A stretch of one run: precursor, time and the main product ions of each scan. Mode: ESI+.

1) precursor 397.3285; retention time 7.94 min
[95.0838,0.07],[97.0663,0.04],[107.0831,0.04],[149.1376,0.04],[159.1146,0.04],[161.1305,0.03],[163.0804,0.03],[214.2538,0.06],[223.0954,0.04],[228.2699,0.07],[230.2580,0.03],[253.1563,0.03],[294.1312,0.03],[296.2937,0.04],[364.0369,0.03],[397.3288,1.00]

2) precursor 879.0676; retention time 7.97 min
[89.0593,0.04],[133.0850,0.04],[139.0759,0.03],[175.0930,0.04],[177.1111,0.04],[183.1723,0.07],[199.0950,0.03],[199.1706,0.07],[207.1000,0.03],[221.1367,0.03],[227.1297,0.03],[227.2002,1.00],[228.2034,0.17],[229.2007,0.03],[255.2337,0.08],[262.2518,0.05],[305.1572,0.03],[349.1801,0.03],[419.2292,0.03],[463.2508,0.03],[481.2391,0.03],[485.3149,0.03],[531.3499,0.03],[677.4420,0.03],[688.4568,0.03],[875.5698,0.07],[876.5757,0.12],[879.0615,0.03]

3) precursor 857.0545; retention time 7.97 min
[89.0599,0.03],[133.0855,0.10],[147.1163,0.02],[175.1032,0.03],[177.1108,0.03],[199.1701,0.06],[227.1264,0.03],[227.2006,1.00],[228.2045,0.20],[255.2298,0.05],[256.2338,0.02],[305.1581,0.03],[309.2730,0.02],[313.2706,0.02],[327.2030,0.04],[349.1821,0.03],[352.1892,0.02],[367.2358,0.02],[375.2057,0.03],[399.2636,0.02],[426.2910,0.02],[437.2432,0.03],[481.2600,0.03],[487.3211,0.02],[507.2840,0.02],[531.3505,0.03],[575.3744,0.02],[619.4070,0.03]

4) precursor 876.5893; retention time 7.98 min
[95.0840,0.03],[133.0865,0.11],[171.1356,0.04],[177.1141,0.09],[183.1751,0.04],[199.1700,0.11],[227.1304,0.05],[227.2001,1.00],[228.2050,0.25],[229.2075,0.05],[250.2564,0.04],[255.2309,0.09],[262.2545,0.10],[271.2268,0.04],[283.2619,0.03],[312.2949,0.03],[375.2022,0.05],[400.2748,0.04],[445.3724,0.04],[451.3347,0.04],[481.2549,0.05],[516.4797,0.07],[518.4866,0.04],[525.2914,0.04],[534.4897,0.05],[609.3152,0.04],[873.5802,0.04],[876.5790,0.08]

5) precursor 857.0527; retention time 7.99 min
[89.0579,0.03],[133.0872,0.07],[134.0890,0.02],[171.1339,0.03],[177.1113,0.06],[178.1153,0.02],[183.1736,0.06],[184.0735,0.02],[199.1715,0.06],[227.2006,1.00],[228.2042,0.19],[229.2089,0.03],[239.1481,0.03],[243.1198,0.04],[245.1370,0.02],[255.2316,0.08],[267.1208,0.03],[287.1518,0.04],[305.1517,0.03],[349.1874,0.03],[437.2266,0.03],[465.2784,0.02],[471.3390,0.03],[481.2655,0.03],[499.2818,0.03],[515.3360,0.02],[529.2933,0.02],[854.5601,0.03]

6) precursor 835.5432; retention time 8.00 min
[95.0495,0.02],[95.0831,0.02],[109.1015,0.05],[125.0955,0.04],[133.0849,0.06],[134.0851,0.02],[149.0964,0.03],[177.1103,0.04],[183.1738,0.04],[199.1681,0.06],[200.1734,0.03],[225.1122,0.03],[227.2007,1.00],[228.2024,0.13],[255.2282,0.09],[306.1753,0.02],[419.2331,0.03],[449.3211,0.03],[505.3488,0.25],[506.3514,0.10],[507.3628,0.02],[531.3471,0.04],[795.5055,0.02],[831.5334,0.03],[832.5350,0.03],[832.5734,0.05],[833.5494,0.07],[835.5488,0.04]

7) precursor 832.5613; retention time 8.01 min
[89.0582,0.05],[117.0891,0.04],[133.0858,0.06],[177.1136,0.03],[183.0982,0.03],[183.1742,0.03],[197.1926,0.03],[199.1722,0.07],[211.2067,0.03],[227.2012,1.00],[228.2040,0.17],[229.2054,0.03],[255.2318,0.10],[256.2353,0.04],[269.1393,0.03],[287.1529,0.02],[305.1239,0.04],[305.1595,0.03],[306.1935,0.02],[359.2180,0.02],[375.2076,0.05],[423.3209,0.02],[505.3534,0.16],[506.3520,0.06],[561.3800,0.04],[569.3269,0.03],[733.4420,0.03],[830.5324,0.04]

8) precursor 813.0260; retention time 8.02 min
[95.0489,0.03],[109.1023,0.03],[133.0859,0.02],[147.0436,0.03],[183.1756,0.03],[184.0748,0.04],[199.0963,0.03],[199.1697,0.04],[227.2000,1.00],[228.2035,0.18],[229.2050,0.03],[253.1434,0.03],[255.2315,0.07],[256.2440,0.03],[271.2190,0.02],[272.1858,0.03],[283.1671,0.03],[305.1591,0.03],[331.1674,0.03],[333.2048,0.02],[399.2643,0.03],[463.2537,0.04],[487.3191,0.02],[505.3517,0.06],[525.2873,0.04],[531.3472,0.02],[810.5405,0.02],[810.6016,0.03]

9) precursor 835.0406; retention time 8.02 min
[133.0864,0.06],[171.1401,0.04],[177.1125,0.04],[183.1765,0.05],[184.0723,0.05],[199.1699,0.07],[200.1736,0.03],[219.1420,0.04],[227.1286,0.04],[227.2000,1.00],[228.2033,0.12],[228.2497,0.04],[239.1510,0.03],[255.2326,0.08],[309.2796,0.06],[331.1772,0.03],[371.2188,0.04],[371.2440,0.03],[376.2042,0.04],[393.2105,0.03],[433.3255,0.03],[447.1868,0.03],[487.3246,0.04],[505.3497,0.07],[678.4030,0.03],[831.5436,0.06],[832.5397,0.03],[833.5341,0.07]

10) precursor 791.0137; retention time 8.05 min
[109.1023,0.04],[111.0454,0.03],[133.0852,0.07],[153.0884,0.03],[175.0963,0.03],[177.1260,0.04],[181.0836,0.03],[183.1018,0.03],[183.1737,0.03],[199.1694,0.08],[200.1676,0.03],[213.1123,0.03],[227.1995,1.00],[228.2046,0.20],[229.2039,0.03],[255.2282,0.09],[283.2680,0.05],[287.1471,0.04],[305.1521,0.04],[309.2782,0.05],[313.2707,0.03],[331.1762,0.03],[375.1982,0.04],[399.1990,0.03],[399.2642,0.03],[507.2684,0.03],[531.3518,0.03],[532.3597,0.03]

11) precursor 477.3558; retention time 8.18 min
[109.1395,0.06],[112.0843,0.06],[118.0892,0.09],[119.0759,0.07],[137.0440,0.07],[143.1081,0.08],[147.0843,0.07],[147.1179,0.07],[149.0942,0.13],[163.1113,0.08],[171.0168,0.06],[190.1193,0.07],[202.1795,0.08],[217.1238,0.05],[239.1763,0.08],[255.1094,0.07],[299.0702,0.06],[311.2977,0.06],[321.2395,0.05],[373.3120,0.06],[417.3686,0.06],[474.3557,0.05],[477.3545,1.00]

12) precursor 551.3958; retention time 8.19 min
[80.0562,0.07],[89.0589,0.11],[107.0896,0.06],[119.0889,0.07],[123.0594,0.06],[123.1190,0.07],[125.0980,0.09],[134.0577,0.07],[185.1292,0.07],[190.1209,0.07],[193.1230,0.07],[207.1054,0.06],[211.0968,0.31],[234.1158,0.06],[245.1417,0.09],[252.1226,0.13],[254.1398,0.10],[272.1506,0.06],[281.2657,0.06],[305.1384,0.06],[309.1835,0.07],[313.2658,0.07],[377.2299,0.08],[432.3990,0.06],[471.3875,0.08],[506.5354,0.07],[549.3815,0.38],[551.3920,1.00]

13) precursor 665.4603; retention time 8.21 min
[81.0688,0.02],[125.0961,0.06],[183.1024,0.03],[184.0717,0.06],[189.1119,0.05],[211.0928,0.10],[227.1295,0.04],[239.2435,0.02],[309.2759,0.02],[313.2751,0.02],[409.2195,0.17],[410.2260,0.03],[411.2292,0.02],[439.2038,0.05],[455.3693,0.04],[456.3741,0.03],[477.3535,0.14],[478.3560,0.04],[495.2669,0.10],[496.2701,0.04],[497.2704,0.02],[505.3519,0.12],[506.3513,0.03],[551.3271,0.07],[552.3328,0.02],[607.3928,0.03],[663.4781,0.14],[665.4588,1.00]

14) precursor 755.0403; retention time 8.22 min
[99.0799,0.25],[117.0913,0.81],[157.1204,0.69],[167.1064,0.30],[175.1322,0.62],[221.1174,0.25],[227.1228,0.28],[233.1740,0.85],[234.1758,0.34],[313.2015,0.45],[331.2057,0.28],[371.2366,0.33],[389.2482,0.37],[413.2643,0.25],[429.2826,0.31],[447.2938,0.88],[448.2923,0.56],[487.3326,0.32],[503.3227,0.29],[505.3367,0.36],[506.3318,0.37],[563.3752,1.00],[564.3719,0.30],[621.4166,0.58],[623.4180,0.24],[680.4630,0.31],[735.4904,0.35],[737.4982,0.46]

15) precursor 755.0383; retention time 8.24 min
[99.0799,0.50],[115.0755,0.35],[117.0908,0.79],[157.1216,0.48],[175.1314,0.80],[179.1063,0.39],[184.0729,0.30],[233.1758,0.54],[255.1545,0.41],[283.2637,0.30],[291.2176,0.41],[313.1987,0.71],[331.2113,0.70],[371.2403,0.36],[389.2537,0.81],[390.2582,0.52],[447.2931,0.87],[448.3045,0.37],[505.3343,1.00],[506.3387,0.34],[563.3745,0.64],[564.3807,0.33],[621.4182,0.89],[679.4633,0.40],[680.4583,0.31],[737.5001,0.84],[751.5008,0.37],[753.4890,0.31]

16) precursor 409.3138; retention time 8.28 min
[84.0823,0.03],[97.0995,0.03],[109.0995,0.03],[149.0232,1.00],[150.0281,0.12],[163.1485,0.03],[167.0305,0.09],[171.0134,0.02],[177.1285,0.03],[183.1124,0.03],[186.2081,0.03],[189.0157,0.17],[193.0916,0.03],[203.1671,0.02],[214.2637,0.03],[215.1128,0.03],[221.1568,0.03],[223.1302,0.03],[226.2560,0.03],[228.2675,0.03],[229.2643,0.02],[242.2635,0.02],[242.2839,0.05],[257.0415,0.03],[290.2195,0.03],[301.1393,0.18]

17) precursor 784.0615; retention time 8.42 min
[115.0737,0.40],[117.0903,0.94],[124.0882,0.46],[157.1204,0.30],[175.1325,0.78],[227.1998,0.60],[233.1238,0.25],[233.1737,0.85],[234.1794,0.45],[255.1568,0.33],[255.2348,0.46],[291.2183,0.31],[313.1973,0.23],[331.1726,0.23],[331.2074,0.26],[371.2392,0.53],[389.2534,0.61],[447.2903,1.00],[448.2937,0.42],[501.2792,0.23],[505.3347,0.78],[563.3771,0.70],[564.3873,0.23],[621.4186,0.81],[622.4189,0.32],[679.4576,0.92],[680.4773,0.25],[737.5037,0.75]

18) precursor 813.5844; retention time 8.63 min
[97.1036,0.26],[99.0783,0.48],[117.0896,0.81],[157.1242,0.45],[167.1104,0.32],[175.1346,0.48],[176.1339,0.24],[233.1770,0.62],[291.2163,0.23],[331.2051,0.27],[335.1773,0.26],[353.2400,0.24],[371.2327,0.23],[389.2518,0.65],[390.2551,0.23],[429.2821,0.25],[447.2916,0.47],[448.3011,0.34],[505.3324,0.83],[507.3335,0.28],[563.3763,0.54],[564.3861,0.24],[621.4236,1.00],[622.4202,0.32],[679.4583,0.50],[737.4940,0.39],[738.5107,0.24],[795.5473,0.38]

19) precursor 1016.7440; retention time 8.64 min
[117.0739,0.02],[133.0863,0.03],[199.1703,0.05],[225.1077,0.02],[225.1824,0.02],[227.1202,0.03],[227.2008,1.00],[228.2054,0.14],[263.1530,0.02],[271.2234,0.04],[283.2621,0.04],[359.2846,0.05],[397.2325,0.02],[403.3033,0.02],[441.2975,0.02],[535.3713,0.02],[577.3861,0.02],[597.4056,0.04],[599.4368,0.03],[601.4065,0.02],[601.4480,0.03],[809.5806,0.02],[902.6173,0.02],[1013.6940,0.02],[1014.6702,0.03],[1014.7212,0.03],[1014.8077,0.02],[1016.7308,0.14]

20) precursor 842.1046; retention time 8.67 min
[99.0804,0.23],[115.0741,0.34],[117.0910,0.82],[157.1226,0.24],[175.1331,0.77],[233.1731,1.00],[291.2172,0.27],[313.2020,0.20],[331.2084,0.19],[371.2429,0.23],[389.2503,0.49],[441.2962,0.15],[447.2970,0.64],[448.2962,0.25],[487.3327,0.22],[505.3319,0.40],[506.3421,0.16],[563.3796,0.56],[564.3804,0.17],[621.4179,0.49],[622.4250,0.17],[679.4622,0.42],[680.4611,0.17],[737.5004,0.41],[738.5113,0.15],[795.5447,0.16],[796.5404,0.20],[839.5665,0.19]

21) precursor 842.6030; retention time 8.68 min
[87.0429,0.19],[99.0787,0.24],[115.0756,0.62],[117.0910,0.51],[157.1239,0.21],[175.1320,1.00],[233.1742,0.86],[255.1538,0.19],[291.2159,0.56],[313.2014,0.27],[331.2098,0.39],[389.2486,0.55],[425.3073,0.25],[447.2936,0.88],[448.2977,0.20],[505.3300,0.56],[506.3351,0.22],[563.3729,0.45],[564.3846,0.24],[621.4142,0.57],[622.4246,0.26],[679.4581,0.67],[680.4631,0.26],[737.4995,0.58],[738.5032,0.30],[795.5467,0.38],[796.5451,0.23],[842.5962,0.22]

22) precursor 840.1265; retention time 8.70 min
[97.0640,0.18],[99.0806,0.27],[108.0858,0.18],[115.0746,0.41],[117.0908,1.00],[157.1206,0.31],[175.1323,0.99],[227.2000,0.43],[233.1745,0.56],[291.2152,0.18],[313.1985,0.26],[331.2104,0.24],[371.2389,0.17],[389.2490,0.62],[429.2861,0.26],[445.2760,0.20],[447.2958,0.42],[448.2953,0.20],[503.3215,0.18],[505.3318,0.88],[506.3356,0.32],[561.3594,0.22],[563.3756,0.53],[621.4179,0.51],[679.4557,0.59],[680.4591,0.20],[737.5014,0.46],[795.5369,0.31]

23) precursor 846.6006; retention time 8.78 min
[117.0881,0.02],[133.0842,0.02],[227.2009,0.17],[228.2047,0.13],[229.2077,0.06],[230.2116,0.02],[309.2793,0.02],[311.2952,0.02],[313.2006,0.02],[317.1516,0.02],[389.2472,0.03],[413.2657,0.05],[447.2971,0.02],[455.3118,0.03],[456.3152,0.02],[505.3363,0.02],[545.4067,0.02],[564.3843,0.02],[621.4149,0.04],[679.4627,0.02],[680.4706,0.02],[842.6402,0.03],[843.5485,0.03],[843.6060,0.03],[844.0677,0.02],[844.5841,0.34],[845.0850,0.32],[846.6025,1.00]

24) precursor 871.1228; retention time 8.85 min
[87.0438,0.15],[99.0807,0.14],[101.0960,0.15],[115.0750,0.28],[117.0910,0.67],[157.1223,0.21],[175.1324,1.00],[186.1244,0.19],[233.1743,0.62],[244.1632,0.22],[255.1570,0.16],[291.2185,0.32],[313.1987,0.15],[331.2137,0.15],[389.2517,0.38],[447.2929,0.49],[505.3344,0.50],[563.3770,0.49],[564.3756,0.22],[621.4174,0.50],[622.4220,0.17],[679.4591,0.43],[680.4623,0.17],[737.5028,0.54],[738.5067,0.17],[795.5422,0.31],[796.5433,0.24],[853.5833,0.30]

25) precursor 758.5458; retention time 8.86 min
[125.0941,0.01],[227.2008,0.08],[228.2061,0.05],[229.2066,0.02],[231.2136,0.01],[267.1951,0.01],[293.1362,0.01],[295.2633,0.02],[309.2803,0.03],[401.2282,0.02],[417.2267,0.01],[431.2715,0.01],[475.2632,0.01],[475.2935,0.01],[499.2639,0.01],[501.2818,0.02],[502.2857,0.02],[557.3607,0.01],[601.4366,0.01],[733.9854,0.01],[739.5096,0.01],[755.5109,0.02],[755.5994,0.15],[755.9785,0.01],[756.3826,0.01],[756.5043,0.03],[756.6039,0.09],[758.5446,1.00]

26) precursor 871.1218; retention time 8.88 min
[99.0796,0.22],[115.0750,0.35],[117.0908,0.82],[157.1224,0.36],[175.1324,1.00],[215.1646,0.16],[233.1752,0.63],[234.1790,0.19],[244.1671,0.17],[291.2162,0.29],[313.1989,0.25],[331.2086,0.28],[371.2403,0.31],[389.2493,0.54],[447.2926,0.69],[448.2983,0.18],[505.3340,0.58],[563.3738,0.79],[564.3807,0.18],[621.4168,0.46],[622.4193,0.34],[679.4578,0.49],[680.4645,0.26],[737.5005,0.48],[738.5049,0.20],[795.5450,0.47],[796.5432,0.23],[853.5837,0.40]

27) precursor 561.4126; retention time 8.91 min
[125.0908,0.02],[149.0985,0.03],[179.0688,0.02],[179.1460,0.02],[207.1386,0.02],[209.1167,0.02],[221.1215,0.02],[241.2118,0.03],[249.1068,0.04],[255.2332,0.03],[261.1471,0.03],[262.2508,0.02],[269.2494,0.06],[270.2505,0.03],[275.1237,0.04],[276.1283,0.03],[277.1363,0.02],[279.1533,0.03],[280.2666,0.02],[303.1884,0.02],[306.2641,0.02],[314.2770,0.02],[473.3637,0.02],[559.3892,0.09],[559.4608,0.02],[559.5155,0.04],[559.8490,0.02],[561.4114,1.00]

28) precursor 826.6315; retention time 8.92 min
[105.0668,0.29],[115.0770,0.35],[149.0964,0.32],[173.1156,0.35],[223.1666,0.27],[227.1277,0.25],[227.2028,0.31],[231.1579,0.43],[237.1063,0.25],[281.2557,0.25],[282.2534,0.33],[307.1941,0.29],[311.1815,0.26],[445.2709,0.28],[447.2920,0.31],[487.3432,0.28],[569.3430,0.38],[571.3141,0.30],[619.4167,0.27],[679.4482,0.32],[680.4707,0.29],[735.4807,0.25],[737.5046,0.39],[771.1702,0.26],[795.5468,0.38],[823.5803,0.31],[824.6000,0.30],[826.6371,1.00]

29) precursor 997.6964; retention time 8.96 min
[81.0730,0.04],[87.0463,0.04],[135.1200,0.03],[163.1113,0.03],[165.0904,0.03],[183.0992,0.04],[185.1273,0.03],[217.1948,0.03],[227.2008,0.13],[255.2329,0.19],[277.2189,0.03],[278.2218,0.04],[295.2224,0.09],[296.2252,0.03],[309.2785,0.06],[312.2997,0.03],[403.1957,0.03],[486.3519,0.03],[547.3885,0.03],[683.5114,0.04],[685.4620,0.12],[686.4709,0.04],[700.4895,0.03],[829.5792,0.03],[994.6981,0.03],[995.6757,0.05],[995.7363,0.04],[997.6951,1.00]

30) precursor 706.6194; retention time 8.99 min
[97.1031,0.02],[125.0985,0.01],[133.0862,0.02],[137.0977,0.02],[151.0920,0.02],[151.1119,0.01],[213.2205,0.02],[221.1441,0.01],[225.1601,0.02],[227.2006,0.02],[241.2180,0.02],[242.2126,0.01],[255.2325,0.52],[256.2350,0.11],[269.2468,0.23],[270.2521,0.07],[281.2466,0.02],[283.2633,1.00],[284.2666,0.24],[285.2693,0.04],[299.2593,0.02],[329.3051,0.01],[393.2193,0.02],[419.2433,0.02],[450.2911,0.02],[703.5086,0.04],[704.5103,0.05],[706.6179,0.04]

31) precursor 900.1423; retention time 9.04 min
[99.0801,0.35],[115.0749,0.39],[117.0904,0.80],[157.1222,0.40],[175.1323,0.88],[186.1245,0.25],[233.1748,1.00],[255.2303,0.20],[283.2614,0.26],[284.2670,0.20],[291.2166,0.34],[331.2086,0.23],[371.2390,0.20],[389.2524,0.37],[447.2933,0.56],[448.2923,0.22],[505.3327,0.64],[506.3345,0.22],[563.3751,0.56],[564.3762,0.28],[621.4161,0.49],[622.4204,0.17],[679.4562,0.78],[680.4604,0.25],[737.4997,0.65],[738.5060,0.17],[795.5402,0.53],[853.5864,0.39]

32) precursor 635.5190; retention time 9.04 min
[107.0869,0.02],[110.0691,0.02],[129.0640,0.02],[135.1211,0.03],[159.0715,0.02],[175.0935,0.02],[197.1182,0.02],[209.1068,0.02],[213.1116,0.03],[213.1859,0.02],[231.1391,0.02],[258.1739,0.02],[265.1447,0.02],[268.2453,0.02],[282.2438,0.02],[283.2555,0.03],[310.2965,0.02],[313.2697,0.02],[333.1606,0.02],[363.2126,0.02],[379.2086,0.04],[379.2550,0.02],[574.4932,0.02],[575.4243,0.02],[576.4471,0.02],[610.0723,0.02],[633.4595,0.07],[635.5195,1.00]

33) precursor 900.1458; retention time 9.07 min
[99.0791,0.24],[115.0760,0.43],[117.0912,0.77],[157.1223,0.40],[175.1331,1.00],[186.1242,0.18],[233.1741,0.76],[244.1650,0.18],[291.2149,0.36],[389.2502,0.46],[429.2881,0.22],[447.2919,0.67],[503.3135,0.19],[505.3350,0.61],[545.3684,0.22],[563.3754,0.42],[564.3826,0.18],[621.4180,0.57],[622.4183,0.26],[679.4604,0.49],[680.4643,0.22],[737.5014,0.56],[795.5416,0.37],[796.5494,0.23],[853.5887,0.34],[854.5945,0.31],[897.6589,0.27],[900.1445,0.21]

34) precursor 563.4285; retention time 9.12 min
[133.1041,0.02],[150.1363,0.03],[152.9605,0.02],[165.0930,0.02],[209.1067,0.02],[221.1276,0.03],[233.1559,0.03],[242.1475,0.03],[245.0443,0.03],[255.2327,0.11],[263.1629,0.03],[269.2517,0.06],[270.2476,0.03],[279.1577,0.09],[293.1006,0.02],[301.1535,0.03],[310.3148,0.03],[311.3011,0.03],[321.1706,0.03],[443.2396,0.03],[478.9828,0.02],[505.3870,0.02],[515.2964,0.03],[560.4288,0.03],[561.3203,0.07],[561.3962,0.07],[561.4903,0.03],[563.4268,1.00]

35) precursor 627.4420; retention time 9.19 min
[115.0741,0.43],[117.0898,0.62],[175.1336,0.54],[211.0931,0.29],[233.1768,0.51],[313.1997,0.34],[315.1559,0.24],[317.1725,0.33],[331.2063,0.53],[345.2030,0.38],[371.2396,0.31],[373.2373,0.33],[389.2521,1.00],[409.2703,0.23],[409.7662,0.26],[447.2939,0.83],[467.3107,0.40],[469.3681,0.32],[496.3305,0.34],[505.3368,1.00],[506.3411,0.26],[525.3524,0.54],[563.3776,0.64],[619.4006,0.29],[621.4196,0.65],[622.4236,0.33],[624.5263,0.71],[625.5287,0.36]

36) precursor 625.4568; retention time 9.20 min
[99.0792,0.10],[117.0898,0.41],[137.0935,0.11],[151.1162,0.10],[175.1345,0.20],[211.0949,0.25],[233.1744,0.17],[255.1562,0.09],[313.2009,0.17],[331.2097,0.15],[343.1866,0.14],[371.2388,0.13],[380.2453,0.11],[389.2506,0.29],[390.2565,0.13],[438.2873,0.09],[447.2922,0.46],[467.3088,0.09],[487.3257,0.09],[505.3380,0.36],[506.3365,0.15],[563.3774,0.25],[583.8911,0.11],[621.4144,0.34],[622.4196,0.08],[622.4667,0.10],[623.4694,0.35],[623.5219,1.00]

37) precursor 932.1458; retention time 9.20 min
[115.0766,0.08],[117.0907,0.18],[157.1235,0.13],[175.1351,0.11],[186.1235,0.07],[233.1752,0.15],[313.1960,0.08],[331.2101,0.10],[389.2529,0.14],[447.2941,0.26],[505.3365,0.15],[506.3395,0.07],[563.3779,0.27],[564.3759,0.07],[621.4157,0.16],[622.4236,0.07],[679.4619,0.17],[680.4647,0.08],[737.4995,0.17],[738.5065,0.07],[795.5429,0.18],[796.5446,0.06],[853.5847,0.08],[854.5919,0.11],[911.6255,0.12],[928.7142,0.07],[929.6666,0.22],[932.1463,1.00]

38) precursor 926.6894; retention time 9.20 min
[99.0803,0.26],[115.0762,0.46],[117.0912,1.00],[157.1214,0.55],[175.1339,0.99],[233.1745,0.96],[281.2497,0.51],[282.2515,0.29],[291.2171,0.43],[331.2101,0.30],[349.2562,0.20],[389.2527,0.62],[407.3018,0.24],[447.2941,0.67],[505.3357,0.49],[563.3756,0.79],[621.4222,0.64],[622.4315,0.20],[679.4630,0.52],[680.4597,0.19],[737.5028,0.42],[795.5423,0.58],[796.5493,0.19],[853.5874,0.43],[911.6276,0.46],[923.5984,0.24],[924.0969,0.50],[924.6036,0.25]

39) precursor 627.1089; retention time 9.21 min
[117.0902,0.60],[175.1331,0.24],[211.0964,0.25],[233.1769,0.31],[255.2360,0.21],[313.1987,0.24],[315.1551,0.22],[317.1784,0.23],[322.7058,0.27],[331.2144,0.30],[343.1853,0.22],[345.2066,0.32],[371.2401,0.27],[389.2528,0.64],[390.2547,0.23],[438.2914,0.32],[447.2961,1.00],[448.2983,0.23],[467.3157,0.22],[496.3303,0.31],[505.3363,0.85],[506.3363,0.43],[563.3765,0.87],[564.3851,0.29],[621.4219,0.52],[623.5259,0.27],[624.5234,0.69],[625.5292,0.25]

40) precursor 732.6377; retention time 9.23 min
[109.1021,0.03],[121.0991,0.04],[135.1202,0.05],[147.1167,0.03],[151.1150,0.03],[219.2112,0.08],[227.2027,0.03],[237.2229,0.04],[261.1441,0.03],[267.2328,0.10],[281.2479,1.00],[282.2523,0.23],[283.2592,0.06],[295.2646,0.12],[296.2653,0.04],[309.2802,0.10],[310.2835,0.03],[356.2230,0.03],[391.2448,0.05],[403.2382,0.03],[445.2574,0.06],[445.2932,0.04],[446.2946,0.04],[447.2701,0.04],[449.2879,0.04],[729.5222,0.12],[730.5323,0.15],[732.6358,0.05]

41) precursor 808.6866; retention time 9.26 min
[89.0609,0.02],[95.0838,0.02],[133.0887,0.05],[147.1164,0.02],[177.1131,0.05],[183.1211,0.03],[209.2050,0.02],[227.1992,0.03],[227.2380,0.02],[255.2323,0.46],[256.2351,0.14],[257.2399,0.03],[259.1680,0.02],[269.2483,0.35],[270.2498,0.08],[283.2632,1.00],[284.2671,0.18],[285.2742,0.03],[291.2124,0.02],[293.2000,0.02],[297.2788,0.09],[327.2888,0.02],[415.3406,0.02],[483.3694,0.02],[527.3000,0.02],[805.5811,0.04],[806.5850,0.03],[808.6884,0.10]

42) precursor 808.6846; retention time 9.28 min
[87.0443,0.03],[89.0580,0.04],[101.0693,0.03],[133.0898,0.06],[141.1628,0.05],[165.0941,0.02],[177.1116,0.05],[197.1304,0.03],[221.1402,0.04],[227.2006,0.06],[255.2303,0.36],[256.2327,0.10],[269.2461,0.28],[270.2507,0.08],[271.2605,0.03],[281.2454,0.02],[283.2631,1.00],[284.2666,0.18],[285.2709,0.05],[297.2787,0.04],[311.2946,0.03],[315.2855,0.02],[327.2925,0.04],[335.1824,0.02],[804.5773,0.03],[805.5801,0.05],[806.5591,0.04],[808.6831,0.13]

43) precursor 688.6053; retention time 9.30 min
[124.0846,0.03],[125.0972,0.03],[227.2021,0.02],[281.2469,0.42],[282.2484,0.11],[295.2611,0.26],[296.2688,0.07],[309.2773,1.00],[309.3327,0.03],[310.2812,0.27],[311.2813,0.03],[317.1734,0.03],[318.1714,0.03],[329.1548,0.03],[347.1432,0.03],[347.2159,0.09],[348.2209,0.04],[361.2346,0.03],[377.2248,0.04],[401.2276,0.60],[402.2300,0.31],[403.2378,0.10],[407.3322,0.03],[429.2622,0.05],[431.2770,0.06],[432.2813,0.03],[685.4988,0.22],[686.5024,0.20]

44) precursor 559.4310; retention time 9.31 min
[109.0639,0.06],[123.1183,0.06],[133.0990,0.09],[135.0811,0.05],[181.0844,0.04],[191.1398,0.06],[211.1325,0.06],[233.1146,1.00],[234.1153,0.22],[235.1299,0.10],[237.1502,0.05],[251.1238,0.08],[252.1209,0.04],[255.2305,0.04],[261.1436,0.07],[262.2493,0.09],[263.1640,0.07],[273.1407,0.07],[274.1320,0.05],[277.1735,0.04],[299.3100,0.06],[303.2004,0.06],[335.1771,0.10],[339.1519,0.06],[359.2187,0.06],[523.4425,0.06],[557.4109,0.09],[559.4335,0.36]

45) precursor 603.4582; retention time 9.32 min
[152.1165,0.01],[158.1511,0.01],[160.1231,0.01],[171.1162,0.02],[172.1232,0.02],[189.1656,0.02],[223.0978,0.02],[227.1971,0.03],[263.1627,0.02],[277.1756,0.01],[293.1793,0.01],[305.1712,0.01],[315.1641,0.02],[316.1602,0.03],[317.1676,0.04],[319.1866,0.12],[320.1915,0.03],[331.2194,0.02],[345.2040,0.02],[345.2367,0.02],[347.2182,1.00],[348.2199,0.26],[600.3794,0.02],[600.4299,0.02],[601.4479,0.01],[601.4882,0.03],[601.5269,0.03],[603.4590,0.19]

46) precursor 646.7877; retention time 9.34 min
[117.0912,0.43],[175.1313,0.34],[233.1751,0.37],[283.2657,0.27],[291.2140,0.24],[313.1959,0.21],[331.2077,0.23],[361.2302,0.24],[363.2121,1.00],[364.2142,0.23],[371.2390,0.33],[380.2451,0.22],[389.2503,0.59],[409.2648,0.34],[438.2881,0.24],[438.7850,0.24],[447.2911,0.66],[467.3051,0.34],[467.8069,0.20],[496.3291,0.23],[505.3359,0.62],[506.3328,0.23],[563.3770,0.39],[564.3815,0.23],[603.4006,0.25],[619.3967,0.20],[621.4169,0.49],[622.4168,0.25]

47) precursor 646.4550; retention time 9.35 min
[117.0912,0.64],[175.1321,0.43],[233.1764,0.47],[283.2605,0.26],[309.2790,0.58],[313.1980,0.52],[317.1860,0.29],[331.2102,0.35],[361.1920,0.21],[361.2312,0.32],[363.2139,0.73],[371.2408,0.32],[389.2520,0.94],[390.2578,0.28],[438.7895,0.21],[447.2908,0.86],[448.2961,0.46],[467.3113,0.30],[496.3313,0.23],[496.8321,0.22],[505.3349,0.56],[525.3442,0.25],[525.8502,0.26],[563.3774,1.00],[564.3921,0.30],[621.4191,0.61],[622.4180,0.35],[643.4969,0.24]

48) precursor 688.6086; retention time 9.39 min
[95.0838,0.02],[121.1006,0.03],[123.1166,0.03],[133.0860,0.05],[135.1177,0.03],[149.1319,0.02],[219.2105,0.06],[263.2372,0.02],[267.2302,0.16],[268.2339,0.03],[281.2484,1.00],[282.2512,0.26],[283.2568,0.04],[295.2606,0.04],[309.2788,0.10],[317.1650,0.03],[347.2196,0.07],[361.2376,0.04],[391.2520,0.03],[401.1752,0.04],[401.2304,0.68],[402.2342,0.32],[403.2404,0.09],[431.2800,0.06],[432.2808,0.03],[685.5016,0.21],[686.4377,0.03],[686.5059,0.25]

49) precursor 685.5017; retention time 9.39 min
[97.0998,0.03],[123.1176,0.03],[135.1169,0.02],[219.2140,0.03],[237.2174,0.02],[239.1474,0.03],[267.2325,0.04],[281.2481,0.59],[282.2507,0.10],[295.2622,0.05],[309.2792,0.05],[317.1705,0.03],[345.2012,0.03],[347.2155,0.06],[361.2373,0.03],[375.2134,0.03],[399.2129,0.03],[401.2300,1.00],[402.2345,0.23],[403.2404,0.10],[411.3677,0.03],[429.2623,0.03],[431.2805,0.05],[444.3522,0.02],[682.5569,0.03],[683.4890,0.09],[683.5654,0.03],[685.5013,0.52]

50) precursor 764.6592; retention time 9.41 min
[81.0692,0.02],[89.0585,0.03],[101.0701,0.02],[107.0842,0.01],[117.0931,0.02],[133.0854,0.03],[147.1329,0.02],[177.1104,0.02],[201.1652,0.01],[211.2428,0.02],[255.2315,0.44],[256.2342,0.10],[257.2398,0.02],[265.1458,0.02],[269.2464,0.27],[270.2515,0.08],[271.2571,0.03],[283.2628,1.00],[283.3083,0.01],[284.2663,0.20],[285.2690,0.03],[297.2784,0.05],[327.2859,0.02],[353.2253,0.02],[485.2927,0.02],[761.5591,0.03],[762.5557,0.03],[764.6566,0.07]

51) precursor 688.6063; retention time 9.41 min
[213.1812,0.08],[237.2204,0.07],[267.2329,0.21],[281.2475,1.00],[282.2522,0.21],[283.2635,0.08],[295.2655,0.07],[309.2793,0.24],[317.1703,0.07],[345.2011,0.17],[347.2197,0.14],[349.1938,0.07],[361.2372,0.11],[375.2130,0.06],[377.2304,0.09],[391.2501,0.10],[401.2294,0.42],[402.2380,0.18],[403.2383,0.07],[404.2531,0.06],[411.3627,0.11],[412.3584,0.11],[431.2776,0.09],[432.2758,0.08],[685.4297,0.07],[685.4996,0.28],[686.4498,0.09],[686.5015,0.25]

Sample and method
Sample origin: Homo sapiens
Acquired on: maXis
Extract: methanol 100%
Method: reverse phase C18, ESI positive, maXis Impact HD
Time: clinic visit
Clinical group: transplant recipients, chronic illness
Side: Left
Treatment: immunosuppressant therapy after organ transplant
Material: hand skin swab
Dataset: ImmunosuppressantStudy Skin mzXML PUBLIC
